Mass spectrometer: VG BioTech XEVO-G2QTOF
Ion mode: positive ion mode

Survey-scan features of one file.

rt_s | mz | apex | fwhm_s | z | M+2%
543 | 140.994 | 2.4e2 | 3 | - | -
543 | 188.956 | 1.7e2 | 3 | - | -
543 | 195.991 | 1.3e2 | 4 | - | -
543 | 281.255 | 1.2e2 | 1 | - | -
544 | 160.097 | 1.7e2 | 9 | - | -
546 | 130.050 | 3.8e2 | 11 | - | -
546 | 498.313 | 1.7e2 | 4 | 1 | -
546 | 113.016 | 3.7e2 | 4 | - | -
547 | 288.636 | 1.7e2 | 4 | - | -
547 | 213.188 | 1.3e2 | 5 | - | -
547 | 284.329 | 4.1e2 | 7 | - | -
547 | 121.064 | 1.9e2 | 7 | - | -
547 | 223.984 | 1.7e2 | 3 | - | -
547 | 114.016 | 1.3e2 | 4 | - | -
547 | 94.048 | 1.2e2 | 4 | - | -
547 | 195.993 | 1.8e2 | 8 | - | -
548 | 337.278 | 2.6e2 | 5 | - | -
548 | 130.047 | 2.4e2 | 3 | - | -
548 | 163.038 | 1.8e2 | 9 | - | -
548 | 190.958 | 1.4e2 | 3 | - | -
548 | 251.148 | 1.5e2 | 3 | - | -
549 | 412.211 | 1.8e2 | 2 | - | -
549 | 255.233 | 1.2e2 | 3 | - | -
549 | 271.655 | 1.2e2 | 3 | - | -
549 | 251.136 | 2.5e2 | 13 | - | -
549 | 522.331 | 1.7e2 | 5 | - | -
549 | 147.932 | 1.7e2 | 4 | - | -
550 | 452.252 | 1.5e2 | 6 | - | -
550 | 149.987 | 1.2e2 | 3 | - | -
550 | 163.043 | 1.2e2 | 2 | - | -
550 | 106.085 | 2.0e2 | 4 | - | -
550 | 186.983 | 3.2e2 | 5 | - | -
550 | 522.360 | 2.0e2 | 2 | - | -
550 | 147.078 | 1.8e2 | 9 | - | -
550 | 149.931 | 1.7e2 | 7 | - | -
550 | 560.389 | 1.7e2 | 4 | - | -
550 | 131.532 | 1.6e2 | 3 | - | -
551 | 532.346 | 3.7e2 | 6 | - | -
551 | 337.271 | 1.2e2 | 2 | - | -
551 | 160.984 | 1.2e2 | 3 | - | -
551 | 335.261 | 5.7e2 | 5 | - | -
551 | 544.282 | 1.7e2 | 3 | - | -
551 | 133.061 | 1.5e2 | 4 | - | -
551 | 140.992 | 1.4e2 | 3 | - | -
552 | 335.252 | 4.0e2 | 3 | - | -
552 | 532.336 | 1.9e2 | 4 | - | -
552 | 142.123 | 1.4e2 | 3 | - | -
552 | 286.123 | 4.2e2 | 5 | - | -
552 | 101.071 | 1.5e2 | 2 | - | -
552 | 176.088 | 1.2e2 | 1 | - | -
552 | 287.123 | 3.4e2 | 1 | - | -
552 | 355.097 | 1.2e2 | 4 | - | -
553 | 279.231 | 3.0e2 | 6 | - | -
553 | 186.981 | 2.3e2 | 2 | - | -
553 | 537.298 | 2.0e2 | 3 | - | -
553 | 148.056 | 1.5e2 | 4 | - | -
553 | 277.135 | 1.7e2 | 3 | - | -
555 | 90.508 | 4.2e2 | 4 | - | -
556 | 130.048 | 3.6e2 | 7 | - | -
556 | 148.060 | 2.0e2 | 6 | - | -
556 | 158.003 | 1.9e2 | 2 | - | -
556 | 284.906 | 1.4e2 | 5 | - | -
556 | 91.505 | 3.2e2 | 4 | - | -
556 | 223.988 | 2.6e2 | 5 | - | -
556 | 142.992 | 1.3e2 | 5 | - | -
556 | 188.959 | 2.3e2 | 3 | - | -
556 | 281.245 | 2.3e2 | 1 | - | -
556 | 158.962 | 2.3e2 | 16 | - | -
556 | 190.954 | 2.2e2 | 3 | - | -
556 | 109.522 | 1.3e2 | 5 | - | -
556 | 527.192 | 1.3e2 | 2 | - | -
556 | 353.210 | 1.2e2 | 5 | - | -
557 | 90.505 | 5.6e2 | 6 | - | -
557 | 163.038 | 2.6e2 | 2 | - | -
557 | 143.961 | 1.4e2 | 2 | - | -
557 | 111.525 | 2.1e2 | 8 | - | -
557 | 186.959 | 1.2e2 | 3 | - | -
557 | 186.980 | 3.0e2 | 3 | - | -
557 | 91.502 | 1.8e2 | 3 | - | -
558 | 251.135 | 2.5e2 | 2 | - | -
558 | 251.142 | 3.6e2 | 2 | - | -
558 | 153.129 | 1.9e2 | 2 | - | -
558 | 85.076 | 1.5e2 | 2 | - | -
558 | 195.991 | 1.3e2 | 3 | - | -
559 | 413.340 | 1.8e2 | 3 | - | -
559 | 121.064 | 1.6e2 | 3 | - | -
560 | 293.213 | 1.5e2 | 5 | - | -
560 | 160.098 | 1.9e2 | 2 | - | -
560 | 251.138 | 2.1e2 | 3 | - | -
560 | 223.986 | 2.0e2 | 2 | - | -
560 | 116.072 | 1.4e2 | 3 | - | -
561 | 149.934 | 1.4e2 | 2 | - | -
561 | 90.512 | 1.3e2 | 3 | - | -
561 | 509.178 | 1.3e2 | 4 | - | -
562 | 353.259 | 1.6e2 | 3 | - | -
562 | 327.380 | 1.4e2 | 2 | - | -
562 | 297.241 | 1.3e2 | 2 | - | -
562 | 353.270 | 4.3e2 | 6 | - | -
562 | 261.225 | 1.2e2 | 4 | - | -
562 | 326.381 | 2.0e2 | 7 | - | -
